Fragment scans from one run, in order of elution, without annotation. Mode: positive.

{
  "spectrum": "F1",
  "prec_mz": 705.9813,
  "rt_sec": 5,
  "peaks": {"602.017": 12, "644.011": 100, "645.019": 5, "705.981": 57}
}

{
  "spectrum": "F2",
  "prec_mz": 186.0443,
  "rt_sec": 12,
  "peaks": {"68.983": 7, "83.034": 5, "84.961": 100, "85.961": 5, "86.994": 16, "99.031": 6, "102.970": 5, "105.004": 13, "114.955": 3, "117.038": 9, "122.976": 4, "127.024": 8, "135.049": 6, "138.961": 3, "145.036": 9, "148.959": 5}
}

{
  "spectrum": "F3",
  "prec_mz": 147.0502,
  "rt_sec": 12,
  "peaks": {"68.983": 46, "69.983": 8, "70.062": 7, "70.982": 16, "84.081": 100, "84.960": 100, "86.993": 53, "87.994": 11, "88.990": 5, "96.988": 12, "99.031": 6, "102.970": 7, "105.005": 24, "106.007": 6, "107.001": 6, "123.016": 12}
}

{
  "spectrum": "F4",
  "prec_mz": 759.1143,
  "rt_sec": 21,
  "peaks": {"121.064": 34, "122.068": 2, "138.092": 9, "540.009": 3, "622.028": 100, "623.030": 18, "624.031": 3}
}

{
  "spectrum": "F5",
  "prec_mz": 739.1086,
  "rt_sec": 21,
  "peaks": {"100.075": 9, "101.061": 18, "115.071": 3, "118.087": 100, "119.089": 5, "540.022": 3, "622.033": 37, "623.034": 8}
}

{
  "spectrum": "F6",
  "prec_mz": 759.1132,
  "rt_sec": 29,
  "peaks": {"121.065": 36, "122.068": 2, "138.091": 12, "540.008": 2, "622.030": 100, "623.031": 13, "624.031": 3}
}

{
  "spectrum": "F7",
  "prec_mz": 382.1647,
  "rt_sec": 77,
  "peaks": {"84.961": 9, "138.024": 3, "156.034": 14, "174.044": 7, "184.029": 100, "185.029": 7, "202.038": 91, "203.040": 7, "206.035": 2, "206.929": 2, "220.050": 29, "221.050": 3, "283.096": 18, "284.097": 4, "301.107": 5}
}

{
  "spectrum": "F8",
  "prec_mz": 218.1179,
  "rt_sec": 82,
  "peaks": {"84.959": 6, "119.051": 7, "122.058": 100, "128.055": 6, "137.059": 38, "138.021": 18, "140.959": 7, "146.065": 7, "153.992": 5, "156.009": 9, "156.034": 19, "172.008": 14, "174.044": 9, "176.981": 5, "190.019": 7}
}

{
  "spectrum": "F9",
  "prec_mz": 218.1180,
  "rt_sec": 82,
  "peaks": {"81.035": 4, "84.958": 13, "100.076": 7, "118.943": 7, "122.058": 100, "123.063": 4, "128.055": 6, "128.072": 3, "137.060": 17, "138.022": 10, "146.064": 9, "156.008": 7, "156.033": 23, "172.004": 13, "174.045": 11, "185.986": 5, "187.999": 4, "190.015": 4, "192.055": 5}
}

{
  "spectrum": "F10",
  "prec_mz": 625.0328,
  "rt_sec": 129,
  "peaks": {"393.969": 3, "455.989": 2, "475.995": 3, "477.989": 4, "540.006": 12, "558.016": 4, "622.029": 100, "623.032": 17}
}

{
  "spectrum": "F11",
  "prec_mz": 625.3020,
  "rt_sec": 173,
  "peaks": {"393.971": 4, "455.989": 3, "475.993": 3, "477.989": 5, "540.008": 13, "541.010": 3, "558.016": 4, "622.029": 100, "623.032": 26}
}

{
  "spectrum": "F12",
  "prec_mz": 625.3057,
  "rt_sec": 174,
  "peaks": {"331.955": 2, "393.971": 4, "413.978": 2, "415.973": 2, "455.989": 3, "475.993": 4, "477.989": 5, "540.006": 14, "541.009": 3, "558.017": 5, "622.029": 100, "623.031": 27}
}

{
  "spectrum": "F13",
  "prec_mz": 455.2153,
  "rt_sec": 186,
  "peaks": {"120.078": 5, "124.078": 5, "132.067": 16, "167.080": 7, "195.076": 83, "196.080": 6, "213.093": 6, "223.072": 100, "224.077": 16, "232.098": 5, "294.145": 6, "374.026": 5}
}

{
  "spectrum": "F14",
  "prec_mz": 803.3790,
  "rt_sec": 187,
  "peaks": {"161.093": 3, "171.077": 6, "171.113": 11, "181.093": 3, "187.108": 100, "188.111": 8, "189.088": 14, "199.109": 11, "213.087": 4, "231.099": 5, "288.155": 6, "298.141": 7, "300.119": 14, "300.156": 7, "318.131": 10, "367.198": 14, "374.159": 3, "385.209": 70, "386.210": 11, "401.165": 8, "419.178": 33, "420.185": 6, "429.199": 4, "475.203": 3, "486.258": 12, "487.258": 4, "498.220": 5, "516.234": 6, "581.259": 5, "599.265": 13, "600.266": 5, "617.277": 26, "618.278": 9, "785.370": 13, "786.363": 6, "803.378": 56}
}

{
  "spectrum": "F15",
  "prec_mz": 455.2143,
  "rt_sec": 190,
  "peaks": {"70.061": 3, "72.083": 3, "116.071": 13, "120.045": 7, "122.060": 5, "129.103": 4, "161.073": 3, "166.049": 4, "167.080": 3, "173.094": 3, "195.077": 86, "196.077": 7, "207.113": 3, "213.088": 6, "223.071": 100, "224.072": 13, "226.120": 2, "232.142": 3, "241.088": 2, "294.145": 5, "295.151": 2, "322.138": 5}
}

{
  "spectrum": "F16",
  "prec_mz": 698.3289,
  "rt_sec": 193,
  "peaks": {"70.066": 12, "84.043": 6, "161.088": 6, "171.077": 5, "171.113": 8, "185.091": 9, "187.108": 100, "188.111": 13, "189.087": 9, "199.106": 7, "203.100": 7, "213.122": 5, "226.120": 5, "254.114": 6, "268.132": 6, "272.117": 7, "288.156": 5, "289.148": 4, "300.152": 6, "355.159": 5, "367.196": 7, "373.172": 17, "383.145": 4, "385.208": 6, "438.198": 7, "456.214": 5, "474.219": 4, "520.227": 8, "575.269": 4, "622.041": 4}
}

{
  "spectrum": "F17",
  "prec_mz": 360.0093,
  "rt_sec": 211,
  "peaks": {"86.097": 4, "106.067": 4, "107.074": 5, "117.072": 4, "120.082": 6, "124.078": 12, "128.070": 7, "136.078": 6, "146.090": 4, "148.111": 4, "155.082": 5, "164.071": 5, "166.086": 38, "167.086": 6, "168.100": 8, "178.083": 6, "180.103": 100, "181.103": 22, "193.139": 5, "197.088": 4, "204.938": 5, "209.130": 5, "219.114": 4, "221.128": 5, "239.141": 15, "253.115": 4, "253.155": 7, "265.150": 4, "266.115": 4, "279.174": 4, "291.168": 4, "319.164": 4, "326.179": 5, "352.186": 4}
}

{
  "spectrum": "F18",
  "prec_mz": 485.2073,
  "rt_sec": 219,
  "peaks": {"86.099": 11, "116.070": 15, "120.080": 5, "129.101": 5, "132.101": 8, "161.068": 5, "195.075": 53, "197.127": 5, "223.072": 100, "224.073": 14, "232.145": 6, "242.147": 5, "244.093": 7, "260.147": 5, "309.075": 6, "322.140": 16, "482.250": 5, "483.185": 5}
}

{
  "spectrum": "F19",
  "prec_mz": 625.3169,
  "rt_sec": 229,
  "peaks": {"393.972": 4, "455.988": 3, "475.996": 4, "477.989": 5, "540.006": 13, "541.008": 3, "558.018": 4, "622.029": 100, "623.030": 24}
}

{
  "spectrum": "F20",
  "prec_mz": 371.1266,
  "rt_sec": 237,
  "peaks": {"98.984": 8, "124.078": 9, "145.105": 5, "148.075": 42, "166.087": 100, "167.090": 14, "169.017": 10, "175.006": 20, "193.017": 17, "193.986": 7, "211.029": 22, "229.040": 21, "230.044": 8, "311.060": 8, "329.071": 14}
}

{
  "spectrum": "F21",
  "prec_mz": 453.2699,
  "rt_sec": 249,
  "peaks": {"109.078": 8, "124.086": 7, "125.095": 3, "126.105": 16, "129.067": 3, "145.104": 3, "149.132": 4, "153.065": 9, "159.115": 4, "162.102": 4, "167.145": 5, "168.115": 3, "170.092": 45, "171.094": 3, "180.111": 10, "194.094": 3, "196.117": 3, "197.134": 9, "198.136": 3, "206.090": 10, "213.154": 3, "224.102": 17, "224.162": 4, "231.160": 7, "232.161": 4, "240.135": 3, "241.130": 62, "242.131": 11, "256.056": 3, "284.182": 3, "309.131": 4, "330.147": 3, "391.259": 3, "435.255": 10, "453.272": 100}
}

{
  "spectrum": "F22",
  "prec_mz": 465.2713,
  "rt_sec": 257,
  "peaks": {"120.080": 2, "170.093": 4, "180.105": 2, "197.141": 3, "212.132": 2, "241.129": 6, "271.145": 7, "285.161": 7, "343.166": 12, "344.174": 100, "345.176": 13, "465.272": 6}
}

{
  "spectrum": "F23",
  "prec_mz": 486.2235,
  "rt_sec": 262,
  "peaks": {"108.046": 8, "110.070": 9, "119.088": 5, "124.077": 5, "138.092": 13, "140.074": 5, "156.077": 9, "168.065": 24, "180.101": 7, "182.081": 20, "183.086": 5, "188.110": 5, "192.097": 4, "201.129": 4, "204.110": 5, "206.118": 16, "271.107": 5, "272.098": 6, "285.122": 4, "286.103": 7, "289.114": 7, "304.111": 5, "343.135": 4, "345.144": 100, "346.146": 14, "347.156": 12, "348.155": 5, "349.140": 34, "350.143": 8, "438.304": 5, "446.159": 5, "470.225": 5, "484.297": 23}
}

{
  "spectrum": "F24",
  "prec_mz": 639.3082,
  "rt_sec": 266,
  "peaks": {"180.103": 6, "343.168": 3, "345.144": 100, "346.147": 20, "347.142": 2, "356.134": 3, "470.184": 2, "470.228": 10, "471.233": 3, "514.214": 4, "602.022": 8, "617.184": 3, "637.294": 2, "639.302": 5}
}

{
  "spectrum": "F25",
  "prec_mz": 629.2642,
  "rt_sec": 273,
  "peaks": {"180.101": 3, "343.105": 3, "343.166": 59, "344.171": 20, "345.174": 4, "359.124": 7, "365.149": 4, "377.139": 4, "381.113": 41, "382.124": 16, "383.129": 10, "384.130": 6, "387.133": 5, "399.122": 76, "400.127": 27, "401.137": 14, "402.151": 4, "403.091": 5, "421.101": 3, "462.205": 8, "466.232": 4, "467.231": 5, "480.212": 5, "505.190": 15, "506.196": 90, "507.199": 14, "508.191": 3, "523.204": 3, "524.208": 13, "525.204": 6, "591.315": 29, "592.316": 10, "593.326": 4, "613.294": 5, "622.029": 14, "629.266": 100}
}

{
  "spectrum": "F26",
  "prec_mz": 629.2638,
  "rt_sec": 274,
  "peaks": {"180.104": 6, "206.081": 6, "214.118": 5, "343.166": 40, "344.166": 8, "381.115": 30, "382.118": 23, "383.144": 7, "385.178": 6, "399.123": 53, "400.127": 24, "401.137": 13, "403.105": 6, "466.231": 10, "480.215": 8, "481.223": 5, "491.159": 5, "505.185": 8, "506.197": 81, "507.203": 15, "508.202": 6, "524.212": 10, "525.206": 5, "591.320": 9, "592.319": 5, "622.023": 17, "623.041": 9, "629.265": 100}
}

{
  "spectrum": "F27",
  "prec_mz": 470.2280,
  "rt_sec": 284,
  "peaks": {"93.070": 4, "119.088": 4, "131.090": 3, "138.092": 5, "147.081": 4, "155.087": 5, "173.098": 10, "180.105": 9, "181.100": 3, "181.120": 4, "197.134": 6, "210.141": 6, "213.160": 6, "241.132": 4, "253.195": 4, "254.209": 4, "285.119": 6, "293.194": 7, "301.157": 5, "311.202": 10, "312.202": 4, "317.147": 6, "327.132": 5, "333.221": 4, "345.145": 100, "346.146": 18, "351.229": 5, "368.201": 7, "369.241": 24, "370.245": 6, "386.720": 4, "449.316": 4, "451.209": 4}
}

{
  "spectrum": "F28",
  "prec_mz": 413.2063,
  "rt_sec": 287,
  "peaks": {"140.079": 3, "165.049": 3, "166.084": 4, "242.116": 4, "263.063": 4, "273.098": 11, "288.123": 100, "289.127": 17, "290.130": 4}
}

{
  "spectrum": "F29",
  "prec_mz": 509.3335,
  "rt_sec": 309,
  "peaks": {"133.100": 3, "147.118": 5, "159.119": 4, "170.092": 6, "213.162": 4, "221.155": 3, "224.101": 4, "227.182": 3, "241.123": 5, "305.180": 3, "355.264": 29, "356.267": 18, "357.269": 4, "393.208": 4, "411.221": 5, "413.266": 100, "414.271": 17, "431.281": 7, "453.224": 4, "463.223": 5, "507.254": 3, "509.337": 10}
}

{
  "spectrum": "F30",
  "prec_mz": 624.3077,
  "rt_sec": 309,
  "peaks": {"393.972": 3, "455.988": 2, "475.995": 3, "477.991": 5, "540.007": 12, "558.017": 4, "622.029": 100}
}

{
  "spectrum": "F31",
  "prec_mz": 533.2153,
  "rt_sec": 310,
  "peaks": {"142.938": 100, "147.118": 6, "231.108": 6, "301.159": 9, "355.264": 9, "413.263": 10, "533.213": 36}
}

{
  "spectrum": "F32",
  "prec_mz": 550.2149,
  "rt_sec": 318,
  "peaks": {"133.103": 4, "145.101": 4, "147.117": 6, "159.118": 4, "172.942": 5, "175.148": 3, "213.166": 4, "248.115": 3, "355.261": 6, "391.197": 4, "393.210": 100, "394.211": 30, "395.218": 4, "409.201": 4, "411.223": 95, "412.224": 28, "413.222": 3, "427.216": 4, "429.233": 52, "430.191": 3, "430.235": 14, "431.239": 3, "447.237": 7, "448.245": 4, "491.179": 19, "492.178": 11, "493.199": 5, "505.276": 5, "509.185": 50, "510.190": 20, "511.177": 6, "527.199": 33, "528.200": 11, "545.214": 7, "547.323": 6, "548.327": 3}
}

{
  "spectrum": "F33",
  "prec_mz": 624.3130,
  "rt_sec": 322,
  "peaks": {"475.993": 3, "477.990": 4, "540.006": 12, "558.018": 4, "622.029": 100}
}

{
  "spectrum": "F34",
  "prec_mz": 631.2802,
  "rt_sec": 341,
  "peaks": {"134.096": 2, "180.102": 24, "181.105": 4, "303.170": 7, "329.118": 61, "330.122": 11, "341.117": 10, "342.124": 2, "347.128": 89, "348.131": 13, "359.130": 12, "360.126": 3, "365.140": 63, "366.140": 15, "377.139": 11, "382.120": 4, "383.127": 5, "385.135": 3, "399.121": 2, "400.130": 6, "401.140": 8, "402.144": 2, "452.183": 15, "453.191": 2, "462.206": 3, "480.214": 2, "506.195": 23, "507.197": 8, "508.212": 26, "509.213": 8, "524.207": 4, "631.281": 100}
}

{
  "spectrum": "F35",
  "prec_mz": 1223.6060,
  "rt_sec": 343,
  "peaks": {"347.127": 2, "365.137": 2, "452.184": 3, "506.195": 2, "508.217": 6, "509.215": 2, "615.317": 6, "631.281": 100, "632.284": 37, "633.286": 9, "637.296": 4, "1223.605": 38}
}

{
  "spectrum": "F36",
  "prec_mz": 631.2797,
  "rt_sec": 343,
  "peaks": {"180.102": 27, "181.104": 3, "222.040": 3, "240.050": 4, "303.168": 9, "329.118": 74, "330.120": 14, "341.118": 14, "345.118": 3, "347.129": 100, "348.131": 24, "349.129": 3, "359.129": 17, "365.138": 82, "366.142": 12, "367.147": 2, "377.139": 14, "378.143": 2, "382.122": 3, "383.124": 4, "385.142": 3, "399.119": 3, "400.125": 5, "401.138": 10, "402.140": 3, "452.184": 16, "453.189": 6, "462.204": 5, "480.218": 3, "506.198": 20, "507.201": 7, "508.211": 34, "509.210": 10, "524.207": 4, "525.218": 3, "631.281": 100}
}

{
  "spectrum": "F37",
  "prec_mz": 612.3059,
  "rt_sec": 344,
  "peaks": {"124.076": 3, "146.058": 7, "180.102": 26, "181.106": 4, "190.084": 4, "202.084": 43, "203.087": 3, "281.163": 4, "303.169": 15, "304.175": 4, "313.152": 100, "314.155": 10, "325.153": 49, "326.156": 7, "329.120": 5, "343.168": 3, "344.172": 2, "347.128": 6, "365.141": 5, "366.156": 2, "367.163": 2, "468.253": 3, "490.233": 10, "491.229": 2, "506.195": 3, "508.211": 5}
}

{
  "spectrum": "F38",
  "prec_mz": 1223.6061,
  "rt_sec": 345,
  "peaks": {"329.118": 2, "347.129": 4, "365.140": 3, "452.188": 3, "506.195": 2, "508.212": 10, "509.216": 3, "615.319": 5, "631.280": 100, "632.284": 36, "633.287": 9, "637.297": 4, "1223.607": 44}
}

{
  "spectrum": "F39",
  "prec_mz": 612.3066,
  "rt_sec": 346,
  "peaks": {"124.075": 3, "146.058": 7, "180.102": 40, "181.106": 5, "190.084": 3, "202.084": 53, "203.088": 4, "281.162": 4, "303.170": 19, "304.173": 5, "313.153": 100, "314.156": 14, "325.152": 50, "326.155": 5, "329.118": 9, "343.165": 5, "344.172": 4, "347.129": 12, "365.139": 9, "366.152": 2, "367.163": 3, "452.187": 2, "468.250": 4, "490.231": 9, "506.199": 3, "508.212": 5}
}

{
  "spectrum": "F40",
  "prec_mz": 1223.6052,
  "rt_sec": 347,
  "peaks": {"329.115": 3, "347.130": 6, "365.138": 3, "506.199": 3, "508.213": 10, "509.215": 3, "615.318": 5, "631.281": 100, "632.284": 39, "633.288": 8, "634.293": 2, "637.294": 7, "1223.605": 35}
}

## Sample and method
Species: Acinonyx jubatus
MS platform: maXis
Material: feces
Time: DAY 20
Method: C18 positive ESI maXis
Health: healthy
Study: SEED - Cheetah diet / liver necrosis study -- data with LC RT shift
